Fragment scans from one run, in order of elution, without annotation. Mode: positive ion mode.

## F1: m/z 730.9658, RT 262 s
strong (>30%): 169.1362 197.1317 730.9629
medium (5-30%): 183.1525 231.1729 510.8118 511.3122 559.3381 615.8799 616.3838

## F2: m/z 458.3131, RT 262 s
strong (>30%): 251.1542 364.2402 376.2040
medium (5-30%): 110.0732 166.0634 183.1524 211.1474 223.1588 234.1278 279.1500

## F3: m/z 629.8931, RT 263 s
strong (>30%): 86.0984 136.0776 181.0999 183.1519 211.1472 231.1738 292.1335 342.2438 421.1786 593.3127

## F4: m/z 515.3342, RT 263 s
strong (>30%): 110.0731 365.1991 478.2842
medium (5-30%): 183.1513 211.1478 251.1537 347.1884 366.2011 479.2877 489.2901

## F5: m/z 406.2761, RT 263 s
strong (>30%): 120.0829
medium (5-30%): 86.0975 121.0851 146.1201 233.1688

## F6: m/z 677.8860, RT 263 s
strong (>30%): 150.0605 171.1509 199.1098 199.1470 227.1065 342.1842 455.2720 583.3318
medium (5-30%): 326.1770 427.2743

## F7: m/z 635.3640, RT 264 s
strong (>30%): 136.0769 187.1463
medium (5-30%): 86.0981 181.0991 183.1515 211.1473 215.1421 216.1005 217.0846 292.1331

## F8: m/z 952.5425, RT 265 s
strong (>30%): 187.1458 211.1468 215.1409 216.1005 217.0846 234.1114 242.1530 347.1964 557.3370 952.5418

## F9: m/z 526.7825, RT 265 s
strong (>30%): 120.0822 166.0881 217.1360 219.1516 227.1049 245.1311
medium (5-30%): 169.0988 199.1097 247.1471 471.2302

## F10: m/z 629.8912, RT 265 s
strong (>30%): 86.0984 136.0770 181.0990 231.1727 292.1332 421.1775
medium (5-30%): 169.1353 183.1515 197.1303 275.1057

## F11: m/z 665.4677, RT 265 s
strong (>30%): 183.1514 211.1467 342.2426 665.4675
medium (5-30%): 212.1501 245.1891 324.2319 343.2469 421.2832 455.3288

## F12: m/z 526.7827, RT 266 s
strong (>30%): 120.0820 166.0881 217.1359 219.1515 227.1052 245.1313
medium (5-30%): 169.0990 199.1100 247.1466 471.2289

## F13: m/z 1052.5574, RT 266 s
strong (>30%): 326.1749 491.2564 735.3800 736.3836 1052.5581
medium (5-30%): 227.1051 471.2298 492.2592 570.2990 806.4176

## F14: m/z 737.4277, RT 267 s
strong (>30%): 183.1512 211.1465 217.0841 342.2427
medium (5-30%): 189.0891 245.1887 316.1541 343.2457 615.3370 615.8383

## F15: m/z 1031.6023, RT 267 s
strong (>30%): 462.2725 463.2757 480.2828
medium (5-30%): 337.2567 464.2736 481.2865 498.2942 499.2977 516.3047 1031.6019

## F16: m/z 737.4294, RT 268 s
strong (>30%): 183.1515 211.1468 217.0846 342.2433
medium (5-30%): 189.0894 245.1890 343.2465 461.7422 615.3380 615.8397

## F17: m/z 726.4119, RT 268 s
strong (>30%): 197.1310 199.1103 227.1057 296.2010 326.1757 395.2710 455.2720 475.2289 583.3320
medium (5-30%): 342.1863

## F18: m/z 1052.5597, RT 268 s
strong (>30%): 326.1755 491.2567 735.3817 736.3847 1052.5594
medium (5-30%): 227.1059 471.2303 492.2607 570.3005 806.4186

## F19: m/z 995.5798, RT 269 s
strong (>30%): 120.0828 129.1040 211.1469 342.2435 395.2336 405.2189 462.2740 640.3754 737.4296 737.9307

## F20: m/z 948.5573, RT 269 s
strong (>30%): 136.0775 292.1335 435.1939 948.5573
medium (5-30%): 181.0996 197.1310 293.1369 441.3141 730.9641 731.4651

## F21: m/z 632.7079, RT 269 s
strong (>30%): 136.0776 181.0994 231.1736 292.1328
medium (5-30%): 86.0987 169.1362 183.1519 197.1302 275.1049 435.1934

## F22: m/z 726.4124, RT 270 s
strong (>30%): 110.0723 120.0824 129.1036 183.1508 197.1312 199.1104 227.1054 296.2017 475.2265 583.3318

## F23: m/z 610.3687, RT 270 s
strong (>30%): 120.0824 191.1202 219.1155 332.2020
medium (5-30%): 86.0986 199.1833 219.1525 220.1188 227.1043 279.1726

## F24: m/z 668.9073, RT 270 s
strong (>30%): 86.0982 136.0775 169.1362 171.1509 199.1115 199.1463 227.1062 227.1791 583.3344 584.3321

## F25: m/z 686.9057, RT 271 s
strong (>30%): 110.0732 183.1512 187.1099 211.1482 215.1051 342.2443
medium (5-30%): 245.1915 343.2462 458.1932 564.8148

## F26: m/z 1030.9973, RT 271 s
strong (>30%): 120.0823 187.1468 215.1418 875.4946 875.7477 875.9970 876.2482
medium (5-30%): 226.1221 395.2350 876.4978

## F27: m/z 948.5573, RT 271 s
strong (>30%): 120.0825 129.1039 136.0775 187.1470 211.1485 216.1018 226.1234 292.1353 323.1777 395.2355

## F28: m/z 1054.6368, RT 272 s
strong (>30%): 647.3500 1054.6371
medium (5-30%): 136.0775 199.1833 227.1786 292.1335 421.1783 441.3141 518.3055 648.3532

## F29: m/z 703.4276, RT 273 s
strong (>30%): 86.0985 136.0776 181.0998 199.1832 227.1788 231.1733 258.1123 292.1333 421.1783 647.3504

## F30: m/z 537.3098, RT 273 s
strong (>30%): 86.0983 136.0778 199.1834
medium (5-30%): 137.0813 169.1364 181.0997 227.1779 258.1125 292.1325 457.7387

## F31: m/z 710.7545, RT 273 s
strong (>30%): 86.0985 136.0781 199.1834 227.1788 231.1733 292.1335
medium (5-30%): 181.0996 183.1524 258.1126 421.1814

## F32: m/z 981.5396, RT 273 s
strong (>30%): 120.0825 323.1774 392.1984 395.2341 410.2105 593.3143 640.3767 641.3798 706.3958
medium (5-30%): 491.2684

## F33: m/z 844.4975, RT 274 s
strong (>30%): 183.1517 187.1467 211.1472 215.1420 342.2440
medium (5-30%): 245.1896 343.2468 431.2203 552.3837 844.4971

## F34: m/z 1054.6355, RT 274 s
strong (>30%): 647.3495 1054.6357
medium (5-30%): 136.0774 227.1785 292.1333 421.1784 441.3138 518.3046 534.2635 648.3524

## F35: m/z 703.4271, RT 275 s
strong (>30%): 86.0987 136.0774 181.0995 199.1831 227.1786 231.1737 258.1116 292.1335 421.1779 647.3497

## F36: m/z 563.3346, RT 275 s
strong (>30%): 187.1466
medium (5-30%): 70.0671 86.0982 110.0730 132.1033 183.1526 188.1500 211.1467 215.1421 217.0843

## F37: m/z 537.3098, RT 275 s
strong (>30%): 136.0776 199.1843
medium (5-30%): 86.0997 169.1344 181.0999 183.1515 188.0745 211.1452 227.1782 292.1359

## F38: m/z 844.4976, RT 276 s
strong (>30%): 183.1517 187.1467 211.1472 215.1419 342.2440
medium (5-30%): 188.1497 245.1896 343.2467 431.2202 844.4971

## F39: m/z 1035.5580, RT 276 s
strong (>30%): 323.1762 392.1988 410.2090 640.3755 641.3785
medium (5-30%): 120.0826 395.2342 491.2682 526.2781 673.3457

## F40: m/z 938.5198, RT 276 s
strong (>30%): 205.0995 292.1332 402.1831 420.1943 452.2939 615.3389 671.8806 743.4189 922.4760 938.5184

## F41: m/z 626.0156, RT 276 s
strong (>30%): 623.0408
medium (5-30%): 159.0935 188.0733 205.1003 211.1472 217.0851 292.1336 541.0168 622.0386 624.0414

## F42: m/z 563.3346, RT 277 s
strong (>30%): 187.1466
medium (5-30%): 70.0666 86.0986 110.0718 132.0984 183.1524 211.1464 215.1403 245.1904 458.1942

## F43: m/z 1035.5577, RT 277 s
strong (>30%): 323.1762 392.1984 410.2103 640.3768 641.3782
medium (5-30%): 120.0825 395.2344 491.2686 526.2787 543.3219

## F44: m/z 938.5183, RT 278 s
strong (>30%): 120.0827 129.1039 187.1469 216.1005 244.1307 292.1340 392.1971 743.4188 922.4748 938.5194

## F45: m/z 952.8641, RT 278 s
strong (>30%): 120.0828 227.1059 326.1756 453.2515 455.2715 475.2293 583.3326 584.3344 638.3577 767.4133

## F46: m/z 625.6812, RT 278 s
strong (>30%): 622.0375 623.0404
medium (5-30%): 393.9767 477.9969 540.0145 541.0167 558.0237 624.0428
weak (<5%): 455.9931 475.9975

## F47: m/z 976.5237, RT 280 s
strong (>30%): 136.0777 217.1367 235.1476 245.1325 263.1436 340.1670 475.2306 709.7103 710.0455 710.3809

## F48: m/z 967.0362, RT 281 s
strong (>30%): 227.1056 235.1475 326.1757 342.1869 455.2716 475.2295 583.3328 584.3362 638.3612
medium (5-30%): 217.1370

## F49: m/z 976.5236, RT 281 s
strong (>30%): 136.0773 217.1366 235.1476 245.1319 263.1424 340.1660 360.1963 475.2297 709.7091 710.0447

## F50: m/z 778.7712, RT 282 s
strong (>30%): 136.0765 183.1514 203.1043 211.1460 216.1009 217.1364 231.1009 235.1480 340.1657 342.2434

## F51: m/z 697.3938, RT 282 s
strong (>30%): 187.1466 188.0733 205.1000 292.1339
medium (5-30%): 159.0936 183.1523 188.1496 211.1467 215.1418 216.0993

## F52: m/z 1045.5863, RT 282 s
strong (>30%): 187.1465 205.1001 215.1417 292.1333 402.1834 420.1938 452.2932 743.4201 744.4249 1045.5864

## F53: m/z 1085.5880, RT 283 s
strong (>30%): 323.1764 392.1993 410.2098 491.2689 640.3762 641.3790
medium (5-30%): 120.0827 187.1470 395.2339 526.2766

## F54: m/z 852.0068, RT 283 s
strong (>30%): 183.1521 187.1464 211.1471 215.1419 342.2439
medium (5-30%): 245.1896 343.2472 431.2206 552.3857 852.0068

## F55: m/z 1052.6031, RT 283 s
strong (>30%): 120.0830 216.1018 323.1773 326.1781 342.2454 392.1997 410.2112 491.2644 640.3730 1052.5946

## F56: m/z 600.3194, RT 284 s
strong (>30%): 120.0825 166.0884 217.1367 227.1054 245.1317 267.1532 295.1487
medium (5-30%): 199.1114 326.1753 394.2184

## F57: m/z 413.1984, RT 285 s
strong (>30%): 120.0824
medium (5-30%): 103.0556 121.0866 326.1539 326.6501 335.1635 358.1635 358.6657 399.6848 400.1866

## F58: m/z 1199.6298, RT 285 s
strong (>30%): 491.2577 735.3824 736.3860 1199.6313
medium (5-30%): 295.1487 326.1760 394.2175 465.2572 709.3815 806.4199

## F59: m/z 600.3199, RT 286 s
strong (>30%): 120.0826 217.1368 227.1067 245.1322 267.1516 295.1485
medium (5-30%): 166.0873 199.1109 394.2213 471.2314

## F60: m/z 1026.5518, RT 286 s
strong (>30%): 173.1310 201.1262 300.1956 475.2303
medium (5-30%): 217.1367 227.1060 301.1993 326.1756 340.1679 463.2637

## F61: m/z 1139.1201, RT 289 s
strong (>30%): 323.1766 392.1981 410.2103 491.2689 509.2799 601.3439 640.3760 641.3790 840.4979
medium (5-30%): 120.0828

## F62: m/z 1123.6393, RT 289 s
strong (>30%): 601.3441 602.3451
medium (5-30%): 147.0776 340.1665 342.1851 455.2716 638.3591 640.3729 1032.6233 1033.6272

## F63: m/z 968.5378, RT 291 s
strong (>30%): 183.1509 211.1478 326.1774 342.2438
medium (5-30%): 86.0984 169.1362 197.1314 245.1906 343.2450 649.8285

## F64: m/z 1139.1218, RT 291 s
strong (>30%): 120.0829 187.1467 323.1763 392.1986 410.2092 491.2682 509.2827 640.3773 641.3770 840.4944

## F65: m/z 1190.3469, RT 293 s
strong (>30%): 601.3431 602.3456
medium (5-30%): 300.1950 323.1764 340.1672 455.2724 638.3583 640.3760 1032.6239 1033.6272

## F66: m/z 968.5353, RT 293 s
strong (>30%): 136.0773 217.1375 226.1222 227.1055 235.1469 245.1328 326.1768 340.1669 475.2292 583.3315

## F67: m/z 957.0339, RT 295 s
strong (>30%): 227.1057 249.1304 326.1748 340.1667 453.2513 455.2721 475.2290 583.3322 584.3353 638.3594

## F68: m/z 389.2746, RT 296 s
strong (>30%): 145.1030 159.1192 337.2591 353.2516 355.2676
medium (5-30%): 133.1024 135.1181 147.1189 173.1354 199.1516

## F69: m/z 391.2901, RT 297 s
strong (>30%): 133.1028 159.1186 355.2679
medium (5-30%): 145.1027 147.1191 161.1343 173.1347 337.2564 356.2722 373.2782

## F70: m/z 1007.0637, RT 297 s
strong (>30%): 201.1261 227.1061 300.1956 326.1758 340.1663 453.2518 475.2294 583.3321 584.3356 638.3591

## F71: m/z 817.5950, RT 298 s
strong (>30%): 355.2680 373.2786
medium (5-30%): 159.1210 173.1318 201.1262 337.2568 356.2717 374.2829 391.2889 392.2942

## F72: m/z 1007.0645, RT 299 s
strong (>30%): 227.1055 300.1961 326.1758 340.1667 453.2521 455.2720 475.2290 583.3325 584.3358 638.3599

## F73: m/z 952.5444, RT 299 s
strong (>30%): 120.0822 187.1467 227.1057 326.1772 340.1668 455.2716 457.2719 583.3328 584.3368 638.3597

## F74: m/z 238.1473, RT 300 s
strong (>30%): 178.1251
medium (5-30%): 109.0665 136.1136 137.0988 137.1179 148.0777 149.0831 179.1291 238.1436
weak (<5%): 119.0869

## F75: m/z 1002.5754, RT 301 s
strong (>30%): 201.1262 227.1061 300.1962 326.1764 340.1669 457.2727 583.3339 584.3354 638.3604
medium (5-30%): 453.2531

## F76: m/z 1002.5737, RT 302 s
strong (>30%): 201.1264 227.1066 300.1958 326.1755 340.1666 453.2521 455.2708 457.2730 583.3328 638.3591

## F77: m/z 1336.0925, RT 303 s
strong (>30%): 227.1059 326.1758 457.2722 583.3316 1039.5974
medium (5-30%): 458.2759 584.3355 638.3611 1032.6232 1040.6001

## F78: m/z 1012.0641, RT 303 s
strong (>30%): 201.1259 226.1224 227.1048 241.1222 300.1969 340.1636 455.2707 457.2734 489.2455 583.3322

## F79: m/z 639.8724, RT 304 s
strong (>30%): 86.0990 120.0826 217.1367 219.1532 227.1064 245.1319 247.1479 326.1764 471.2261
medium (5-30%): 245.1910

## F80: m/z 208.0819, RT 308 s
strong (>30%): 165.0260 178.0340 208.0823
medium (5-30%): 165.9999 167.0268 180.0334 192.0494 193.0567
weak (<5%): 152.0202

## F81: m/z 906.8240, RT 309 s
strong (>30%): 120.0822 129.1038 173.1314 219.1356 226.1575 296.1668 323.1759 392.1996 395.2296
medium (5-30%): 217.1343

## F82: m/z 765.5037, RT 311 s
strong (>30%): 233.1685 261.1633 374.2481
medium (5-30%): 120.0826 234.1694 245.1901 262.1652 375.2552 408.2346 521.3211

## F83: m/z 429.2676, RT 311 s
strong (>30%): 355.2672 356.2727 373.2794 429.2654
medium (5-30%): 147.1177 161.1341 247.1726 261.1872 374.2816 411.2247

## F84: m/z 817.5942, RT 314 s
strong (>30%): 355.2686 373.2794
medium (5-30%): 356.2718 374.2828
weak (<5%): 337.2577

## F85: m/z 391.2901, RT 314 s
strong (>30%): 213.1671 355.2683
medium (5-30%): 119.0875 133.1029 145.1024 147.1183 159.1190 161.1342 199.1508 356.2716

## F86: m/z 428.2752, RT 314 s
strong (>30%): 355.2681
medium (5-30%): 147.1188 213.1669 245.1573 356.2720 393.2153 411.2253
weak (<5%): 227.1827 254.2058 373.2788

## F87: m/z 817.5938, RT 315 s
strong (>30%): 355.2681 373.2789
medium (5-30%): 356.2715 374.2823

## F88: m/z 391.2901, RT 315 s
strong (>30%): 355.2682
medium (5-30%): 119.0867 133.1022 145.1022 147.1189 159.1188 161.1339 213.1666 337.2588 356.2702

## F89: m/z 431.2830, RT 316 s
strong (>30%): 431.2821
medium (5-30%): 355.2702 411.2264
weak (<5%): 145.1028 157.1034 213.1719 356.2707 357.2730 412.2252 429.2407

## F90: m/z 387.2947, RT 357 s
strong (>30%): 369.2838
medium (5-30%): 145.1027 159.1187 185.1352 199.1503 213.1660 227.1456 227.1824 239.1821 370.2871

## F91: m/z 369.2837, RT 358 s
strong (>30%): 119.0873 133.1031 145.1027 213.1663 369.2835
medium (5-30%): 147.1180 159.1185 185.1345 199.1504 211.1512

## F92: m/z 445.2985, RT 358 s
strong (>30%): 445.2989
medium (5-30%): 222.1311 231.1351 369.2846 411.2267 429.2370 433.2846 433.7856 442.2899 442.7925

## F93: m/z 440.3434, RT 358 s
strong (>30%): 369.2840 370.2866
medium (5-30%): 222.1302 231.1351 337.2570 411.2270 424.2811 429.2374 433.2852 433.7865

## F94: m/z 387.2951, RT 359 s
strong (>30%): 145.1026 159.1187 199.1509 213.1664 369.2835
medium (5-30%): 185.1351 227.1458 227.1821 239.1822 370.2868

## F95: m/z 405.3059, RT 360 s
strong (>30%): 369.2837
medium (5-30%): 145.1028 147.1192 159.1189 199.1503 213.1667 227.1432 227.1829 337.2585 370.2889

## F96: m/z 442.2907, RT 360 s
strong (>30%): 369.2857
medium (5-30%): 199.1497 211.1513 213.1653 241.1984 319.2450 337.2524 370.2838 387.2942 407.2457

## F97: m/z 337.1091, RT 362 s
strong (>30%): 337.1084
medium (5-30%): 95.0881 154.1244 172.1354
weak (<5%): 93.0698 149.0630

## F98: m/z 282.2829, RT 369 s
strong (>30%): 252.2735 282.2838
medium (5-30%): 83.0877 95.0878 97.1049 109.1046 240.2738 253.2733 262.2530 264.2703

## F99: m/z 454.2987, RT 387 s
strong (>30%): 313.2778
medium (5-30%): 282.2810 314.2814
weak (<5%): 155.0112 315.2812

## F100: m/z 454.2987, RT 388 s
strong (>30%): 313.2779
medium (5-30%): 155.0121 282.2819 314.2809 315.2879

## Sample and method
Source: Mus musculus
MS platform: impact
Study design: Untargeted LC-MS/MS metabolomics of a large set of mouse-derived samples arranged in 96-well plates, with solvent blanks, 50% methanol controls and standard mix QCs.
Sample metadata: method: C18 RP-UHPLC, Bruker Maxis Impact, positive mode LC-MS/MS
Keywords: GNPS, Metabolomics, mus musculus
Repository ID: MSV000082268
